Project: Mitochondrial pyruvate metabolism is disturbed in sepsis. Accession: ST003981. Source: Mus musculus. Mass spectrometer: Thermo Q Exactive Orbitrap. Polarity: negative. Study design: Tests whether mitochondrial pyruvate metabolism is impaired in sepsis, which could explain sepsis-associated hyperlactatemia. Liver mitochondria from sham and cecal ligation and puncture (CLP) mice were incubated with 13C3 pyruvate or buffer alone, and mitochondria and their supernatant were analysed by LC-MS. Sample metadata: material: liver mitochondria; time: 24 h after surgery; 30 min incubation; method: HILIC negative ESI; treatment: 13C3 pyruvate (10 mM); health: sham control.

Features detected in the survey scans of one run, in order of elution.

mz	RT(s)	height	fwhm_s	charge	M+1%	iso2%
325.248	1584	5.0e5	49	-	-	-
250.144	1585	1.1e6	55	-	-	-
195.138	1585	8.8e5	14	-	-	-
239.164	1585	6.0e5	25	-	-	-
254.211	1585	5.2e5	20	-	-	-
116.928	1585	8.7e6	16	-	-	-
239.128	1585	4.3e6	9	1	13	-
236.128	1585	3.8e6	21	1	14	-
227.176	1585	1.7e6	14	-	-	-
99.009	1585	9.7e5	194	-	-	-
167.107	1585	5.0e5	23	-	-	-
341.214	1586	1.1e6	65	-	-	-
191.107	1586	9.0e5	17	-	-	-
99.006	1586	7.5e5	33	-	-	-
343.258	1587	5.9e6	26	1	20	-
296.221	1588	5.3e5	28	-	-	-
372.256	1589	1.3e6	18	-	-	-
240.196	1589	5.6e5	21	-	-	-
306.169	1589	2.0e6	17	1	19	-
216.160	1589	1.4e6	14	-	-	-
368.151	1589	1.0e6	38	-	-	-
388.316	1589	7.0e5	10	-	-	-
407.253	1589	5.5e5	15	-	-	-
428.283	1590	1.1e6	19	-	-	-
413.337	1590	1.1e6	37	1	34	-
370.221	1591	1.1e6	37	-	-	-
427.280	1591	4.2e6	17	-	-	-
113.022	1591	2.6e6	37	-	-	-
234.149	1591	7.2e5	32	-	-	-
259.180	1591	5.7e5	17	-	-	-
496.338	1591	5.0e5	14	-	-	-
382.221	1591	4.9e5	164	-	-	-
391.258	1591	4.7e5	10	-	-	-
199.145	1592	7.4e6	15	1	10	-
371.253	1592	6.8e6	17	-	-	-
269.186	1592	5.3e6	16	1	15	-
328.211	1592	4.8e6	28	1	16	-
318.182	1592	4.1e6	19	-	-	-
509.359	1592	2.5e6	17	1	33	-
311.232	1592	1.5e6	32	-	-	-
320.179	1592	1.4e6	17	-	-	-
329.206	1592	9.1e5	15	-	-	-
236.165	1592	8.5e5	57	-	-	-
185.043	1592	8.5e5	32	-	-	-
253.167	1592	7.9e5	15	-	-	-
313.248	1592	7.2e5	22	-	-	-
366.226	1592	6.7e5	161	-	-	-
453.368	1592	6.3e5	34	-	-	-
370.167	1592	5.6e5	11	-	-	-
251.152	1592	4.8e5	19	-	-	-
499.374	1592	4.8e5	7	-	-	-
116.928	1593	9.3e6	148	-	-	-
439.353	1593	9.6e5	9	-	-	-
379.331	1593	8.5e5	10	-	-	-
238.180	1593	8.1e5	36	-	-	-
256.227	1593	7.9e5	17	-	-	-
373.232	1593	7.3e5	39	-	-	-
393.274	1593	5.1e5	25	-	-	-
390.149	1593	4.6e5	11	-	-	-
263.011	1593	2.1e6	12	-	-	-
278.175	1593	1.9e6	24	1	18	-
181.009	1593	1.4e6	23	-	-	-
413.264	1593	5.2e5	85	-	-	-
246.980	1593	4.8e5	17	-	-	-
235.017	1593	4.6e5	11	-	-	-
100.933	1594	1.3e7	196	-	-	-
223.019	1594	1.0e7	18	1	7	-
387.024	1594	1.3e6	10	-	-	-
380.253	1594	9.0e5	18	-	-	-
277.027	1594	6.5e5	11	-	-	-
282.198	1594	5.8e5	12	-	-	-
127.001	1594	5.3e6	28	-	-	-
169.048	1594	2.5e6	30	-	-	-
316.247	1594	1.6e6	15	-	-	-
209.004	1594	1.2e6	14	-	-	-
291.006	1594	7.3e5	9	-	-	-
316.166	1594	6.2e5	17	-	-	-
238.217	1594	5.4e5	13	-	-	-
183.027	1594	4.8e5	51	-	-	-
305.021	1595	5.0e6	11	1	10	-
308.146	1595	1.6e6	31	-	-	-
345.013	1595	1.1e6	10	-	-	-
315.227	1595	5.4e5	33	-	-	-
321.253	1595	5.2e5	21	-	-	-
319.214	1595	4.7e5	27	-	-	-
303.003	1595	4.7e5	12	-	-	-
277.162	1595	1.4e6	13	-	-	-
435.246	1595	7.4e5	13	-	-	-
251.050	1596	7.8e5	16	-	-	-
169.012	1596	7.5e5	30	-	-	-
328.222	1597	9.6e5	18	-	-	-
276.159	1597	8.3e6	13	-	-	-
241.191	1597	6.3e5	19	-	-	-
631.480	1597	5.0e5	14	-	-	-
630.467	1597	4.7e5	11	-	-	-
320.221	1598	9.4e5	37	-	-	-
319.185	1598	5.9e5	20	-	-	-
208.134	1598	2.8e6	50	1	14	-
325.200	1598	8.7e5	18	-	-	-
702.516	1598	6.4e5	11	-	-	-
636.458	1598	6.2e5	12	-	-	-
384.240	1598	5.9e5	14	-	-	-
300.216	1599	2.3e6	22	-	-	-
227.164	1599	1.2e6	17	-	-	-
356.242	1599	7.1e5	33	-	-	-
347.231	1599	5.3e5	48	-	-	-
595.505	1599	4.7e5	14	-	-	-
697.537	1599	2.6e6	14	1	43	-
629.464	1599	9.9e5	13	-	-	-
498.288	1599	8.8e5	14	-	-	-
480.216	1599	5.7e5	18	-	-	-
355.258	1600	3.9e6	47	1	23	-
256.191	1600	2.4e6	17	-	-	-
398.253	1600	6.3e5	39	-	-	-
340.247	1600	4.7e5	19	-	-	-
259.136	1601	7.3e5	16	-	-	-
350.270	1601	6.0e5	14	-	-	-
306.206	1602	5.1e6	13	-	-	-
282.198	1602	5.0e5	13	-	-	-
266.211	1602	4.8e6	19	-	-	-
337.284	1602	1.2e6	21	-	-	-
373.269	1602	1.1e6	25	-	-	-
128.108	1603	2.1e6	28	-	-	-
575.417	1603	1.3e6	19	1	33	-
394.292	1603	5.5e5	17	-	-	-
222.149	1604	1.6e6	29	-	-	-
307.209	1604	1.0e6	13	-	-	-
212.165	1605	1.2e7	20	1	14	-
358.221	1605	2.5e6	41	-	-	-
317.198	1605	1.3e6	18	-	-	-
312.289	1606	1.3e7	18	1	19	-
356.205	1606	2.3e6	18	1	23	-
267.215	1606	9.0e5	19	-	-	-
334.177	1606	6.5e5	20	-	-	-
380.242	1606	5.3e5	22	-	-	-
200.165	1607	1.7e6	26	-	-	-
409.269	1607	1.1e6	16	-	-	-
359.224	1607	5.1e5	46	-	-	-
260.185	1608	8.1e5	28	-	-	-
342.299	1608	4.1e6	25	1	22	-
352.211	1608	5.2e5	125	-	-	-
423.321	1609	6.0e5	21	-	-	-
326.231	1609	7.8e6	26	1	19	3
224.165	1609	6.8e6	15	-	-	-
525.354	1609	5.2e5	30	-	-	-
281.222	1610	1.2e7	21	1	18	-
115.076	1610	1.6e6	14	-	-	-
302.187	1610	6.9e5	19	-	-	-
407.278	1611	6.6e6	13	1	23	-
225.168	1611	9.8e5	15	-	-	-
379.222	1612	5.7e5	28	-	-	-
453.284	1612	5.3e5	13	-	-	-
157.123	1612	1.5e7	15	1	10	-
313.211	1612	1.7e6	26	1	19	-
295.237	1612	1.3e6	41	-	-	-
324.216	1612	1.2e6	55	-	-	-
815.564	1612	5.5e5	10	1	46	-
125.097	1613	1.3e6	28	-	-	-
275.185	1613	1.3e6	25	-	-	-
489.282	1613	9.8e5	13	-	-	-
372.237	1614	1.5e6	20	-	-	-
469.307	1614	6.9e5	13	-	-	-
268.190	1614	1.1e7	28	1	16	-
290.196	1614	1.6e6	15	-	-	-
293.185	1615	1.3e6	14	-	-	-
357.273	1615	1.2e6	24	1	25	-
265.180	1616	1.1e6	18	-	-	-
87.043	1617	1.2e6	14	-	-	-
716.531	1617	8.8e5	8	1	46	-
650.474	1618	9.2e5	11	1	46	-
652.490	1618	5.0e5	10	-	-	-
449.262	1620	3.6e6	12	1	25	-
467.184	1620	1.5e6	13	1	29	-
677.484	1620	1.1e6	11	1	53	-
463.247	1620	5.2e5	13	-	-	-
594.412	1620	4.6e5	12	-	-	-
735.526	1620	3.1e6	10	1	40	11
757.507	1620	8.3e5	10	-	-	-
430.254	1620	7.2e5	11	-	-	-
666.469	1620	6.2e5	12	-	-	-
128.108	1621	2.0e6	14	-	-	-
368.256	1621	1.3e6	11	-	-	-
309.217	1621	3.8e6	17	1	19	-
367.246	1622	1.3e6	11	-	-	-
220.133	1622	7.3e5	22	-	-	-
401.328	1622	5.6e5	23	-	-	-
169.123	1623	8.9e5	31	-	-	-
279.178	1623	5.8e5	17	-	-	-
245.186	1624	2.1e6	21	-	-	-
707.567	1624	8.4e5	12	1	47	-
414.303	1624	5.4e5	92	-	-	-
339.299	1625	7.5e6	20	1	22	-
278.175	1625	3.3e6	15	-	-	-
169.087	1625	1.0e6	16	-	-	-
293.222	1625	7.9e5	22	-	-	-
285.217	1625	6.6e5	34	-	-	-
396.293	1625	5.8e5	37	-	-	-
280.178	1625	4.9e5	16	-	-	-
375.276	1626	1.5e6	18	1	26	-
451.305	1626	6.4e5	11	-	-	-
717.515	1626	5.0e5	13	-	-	-
305.206	1626	4.6e5	20	-	-	-
349.247	1628	5.3e6	21	1	21	-
395.290	1628	2.3e6	52	-	-	-
399.285	1628	1.8e6	19	-	-	-
295.201	1628	3.4e6	24	-	-	-
327.190	1628	8.8e5	14	-	-	-
481.347	1628	4.6e5	18	-	-	-
339.263	1629	8.5e5	20	-	-	-
326.314	1629	6.0e5	8	-	-	-
355.229	1630	3.0e6	17	-	-	-
237.136	1630	2.6e6	17	1	14	-
252.196	1630	1.3e6	19	-	-	-
168.103	1630	8.2e5	34	-	-	-
315.227	1630	7.2e5	18	-	-	-
386.253	1630	6.1e5	48	-	-	-
386.325	1630	5.6e5	12	-	-	-
408.308	1630	2.5e6	14	1	26	-
330.182	1630	9.1e5	15	-	-	-
653.619	1630	7.1e5	12	1	46	-
181.123	1630	6.5e5	20	-	-	-
296.204	1630	5.8e5	22	-	-	-
354.346	1630	4.7e5	16	-	-	-
480.343	1631	1.4e6	21	-	-	-
436.309	1631	7.4e5	14	-	-	-
515.287	1632	2.0e6	12	1	16	-
666.614	1632	9.1e5	11	-	-	-
405.274	1632	4.6e5	41	-	-	-
251.152	1633	3.9e6	15	1	15	-
334.237	1633	4.8e6	13	1	21	-
414.368	1633	1.3e6	18	1	29	-
621.520	1633	7.5e5	11	-	-	-
447.133	1633	5.1e5	13	-	-	-
354.226	1634	1.4e7	17	-	-	-
514.284	1634	6.6e6	13	-	-	-
329.242	1634	2.9e6	13	1	20	-
435.285	1634	2.2e6	16	1	28	-
422.293	1634	9.5e5	18	-	-	-
316.211	1634	7.9e5	25	-	-	-
366.299	1634	6.2e5	14	-	-	-
328.311	1634	1.7e6	14	-	-	-
299.232	1635	1.9e6	20	-	-	-
227.212	1635	9.0e5	12	-	-	-
570.485	1636	8.6e5	11	-	-	-
313.200	1636	4.8e5	16	-	-	-
525.390	1636	7.8e5	10	-	-	-
557.490	1637	8.2e5	8	-	-	-
312.177	1637	3.5e6	13	-	-	-
394.269	1637	1.3e6	21	1	26	-
609.521	1637	7.0e5	16	-	-	-
325.157	1637	5.7e5	10	-	-	-
326.162	1637	5.6e5	11	-	-	-
126.129	1638	2.6e6	13	-	-	-
252.159	1638	1.7e6	29	1	17	-
234.149	1638	7.7e5	20	-	-	-
270.206	1638	6.9e6	24	1	16	-
330.226	1639	3.9e6	28	1	20	-
369.237	1640	1.7e6	17	-	-	-
387.248	1640	7.1e5	22	-	-	-
397.305	1641	1.9e6	29	1	24	-
313.181	1641	5.7e5	13	-	-	-
337.284	1642	1.5e6	25	1	24	-
513.390	1642	1.2e6	12	1	32	-
224.201	1642	7.5e5	11	-	-	-
501.390	1642	6.2e5	11	-	-	-
267.207	1642	4.6e5	14	-	-	-
306.182	1643	4.7e5	29	-	-	-
511.375	1644	6.5e5	19	-	-	-
251.175	1644	8.5e5	16	-	-	-
362.279	1645	9.0e5	13	-	-	-
294.217	1645	4.7e5	31	-	-	-
419.290	1646	1.0e6	41	-	-	-
509.359	1646	7.0e5	33	-	-	-
277.179	1647	5.9e6	13	1	18	-
329.206	1647	1.2e6	17	-	-	-
325.248	1647	6.0e5	54	-	-	-
316.166	1648	7.0e5	34	-	-	-
194.154	1648	6.0e5	24	-	-	-
328.247	1649	1.0e6	29	-	-	-
237.116	1649	7.3e5	13	-	-	-
167.071	1649	6.1e5	19	-	-	-
314.196	1650	1.6e6	22	-	-	-
313.248	1650	1.1e6	15	-	-	-
332.269	1650	8.8e5	17	-	-	-
331.237	1650	6.5e5	16	-	-	-
431.219	1650	5.3e5	11	-	-	-
395.242	1651	5.4e6	13	1	25	-
454.372	1651	2.0e6	31	1	15	-
429.324	1652	7.9e5	47	-	-	-
283.190	1652	5.6e5	16	-	-	-
393.346	1653	6.8e6	51	1	23	-
250.144	1653	3.9e6	16	-	-	-
254.211	1653	1.7e6	16	1	17	-
287.221	1653	7.7e5	16	-	-	-
410.253	1653	5.8e5	90	-	-	-
501.321	1653	7.7e5	17	1	40	-
453.368	1655	7.1e6	32	-	-	-
531.332	1655	6.3e5	15	-	-	-
451.280	1655	6.2e5	32	-	-	-
536.406	1655	4.6e5	16	-	-	-
393.226	1655	1.1e6	12	-	-	-
381.274	1656	6.4e6	13	1	23	-
345.229	1656	2.2e6	14	-	-	-
348.215	1656	1.6e6	16	1	22	-
397.269	1656	9.3e5	65	-	-	-
347.226	1656	6.9e5	14	-	-	-
451.305	1656	5.3e5	14	-	-	-
309.253	1656	4.9e6	16	1	20	-
294.206	1656	1.8e6	18	1	18	-
251.147	1656	5.5e5	16	-	-	-
193.123	1657	2.0e6	17	-	-	-
206.154	1657	5.8e5	15	-	-	-
297.188	1657	5.6e5	31	-	-	-
371.281	1658	4.9e5	17	-	-	-
321.253	1659	6.9e5	20	-	-	-
316.247	1661	1.3e6	17	-	-	-
592.469	1661	7.2e5	10	1	43	-
408.308	1662	1.2e6	15	-	-	-
312.216	1663	9.1e6	19	-	-	-
437.337	1663	1.5e6	15	1	28	-
364.208	1663	1.1e6	14	-	-	-
357.310	1663	5.9e5	20	-	-	-
482.395	1663	5.2e5	15	-	-	-
239.164	1663	6.4e5	14	-	-	-
421.269	1663	6.1e5	27	-	-	-
565.422	1663	5.3e5	12	-	-	-
307.201	1664	4.8e5	17	-	-	-
328.311	1665	8.9e5	17	-	-	-
338.231	1665	4.3e6	17	-	-	-
394.258	1665	2.0e6	18	1	25	-
272.222	1665	1.3e6	29	-	-	-
192.139	1666	2.0e6	18	1	14	-
313.219	1666	1.7e6	17	-	-	-
252.196	1667	3.1e6	17	1	14	-
285.125	1667	1.9e6	12	1	20	-
277.143	1668	7.9e5	14	-	-	-
295.237	1668	9.3e5	26	-	-	-
339.234	1668	8.9e5	16	-	-	-
356.261	1668	5.2e5	42	-	-	-
532.375	1670	5.0e5	17	-	-	-
409.342	1670	7.2e6	13	1	26	-
337.248	1670	1.7e6	21	1	21	-
256.227	1670	9.6e5	25	-	-	-
208.097	1670	5.3e5	19	-	-	-
294.217	1671	6.9e5	17	-	-	-
285.217	1671	5.7e5	18	-	-	-
366.263	1671	4.7e5	17	-	-	-
288.216	1671	6.2e5	20	-	-	-
172.134	1672	1.4e6	16	-	-	-
437.301	1675	9.2e5	54	-	-	-
255.159	1675	5.0e5	12	-	-	-
376.279	1675	1.3e6	17	-	-	-
395.362	1675	5.7e5	23	-	-	-
377.273	1676	1.6e6	18	1	22	-
294.242	1676	1.4e6	14	1	20	-
498.354	1676	8.8e5	13	-	-	-
427.316	1677	8.2e5	30	-	-	-
445.198	1678	9.8e5	13	-	-	-
308.221	1678	2.4e6	16	1	20	-
125.097	1678	8.3e5	43	-	-	-
103.040	1679	7.4e6	154	-	-	-
171.139	1679	4.7e6	17	1	11	-
213.197	1679	8.2e5	20	-	-	-
283.238	1680	2.4e6	16	1	18	-
457.279	1680	1.2e6	12	1	24	-
451.305	1680	5.8e5	13	-	-	-
483.306	1680	5.0e5	18	-	-	-
375.276	1680	5.3e6	18	-	-	-
343.258	1680	3.6e6	16	-	-	-
396.274	1680	1.7e6	30	-	-	-
335.268	1680	8.6e5	33	-	-	-
323.232	1681	2.8e6	15	1	19	-
336.216	1681	7.1e5	27	-	-	-
383.253	1682	1.6e6	17	1	24	-
339.299	1683	3.1e6	24	1	22	-
359.253	1683	1.2e6	22	-	-	-
344.261	1683	6.9e5	15	-	-	-
353.278	1683	1.7e6	31	1	20	-
320.221	1683	1.6e6	38	-	-	-
263.212	1683	1.4e6	15	1	22	-
481.327	1683	1.0e6	40	-	-	-
385.221	1683	7.9e5	11	-	-	-
313.237	1683	7.2e5	17	-	-	-
383.326	1683	7.1e5	14	-	-	-
413.300	1684	2.2e6	24	-	-	-
479.311	1684	1.2e6	39	1	26	-
385.232	1684	5.2e5	16	-	-	-
279.195	1684	2.1e6	15	-	-	-
428.311	1685	6.5e5	21	-	-	-
357.237	1686	3.3e6	16	-	-	-
285.206	1686	1.4e6	13	-	-	-
246.112	1686	8.8e5	15	-	-	-
317.198	1687	8.7e5	13	-	-	-
341.242	1687	6.8e6	14	1	19	-
309.205	1687	1.5e6	13	-	-	-
360.237	1687	1.3e6	22	-	-	-
212.071	1687	6.2e5	7	-	-	-
253.180	1687	5.6e5	15	-	-	-
281.222	1688	8.2e6	14	1	19	-
249.148	1688	1.9e6	11	-	-	-
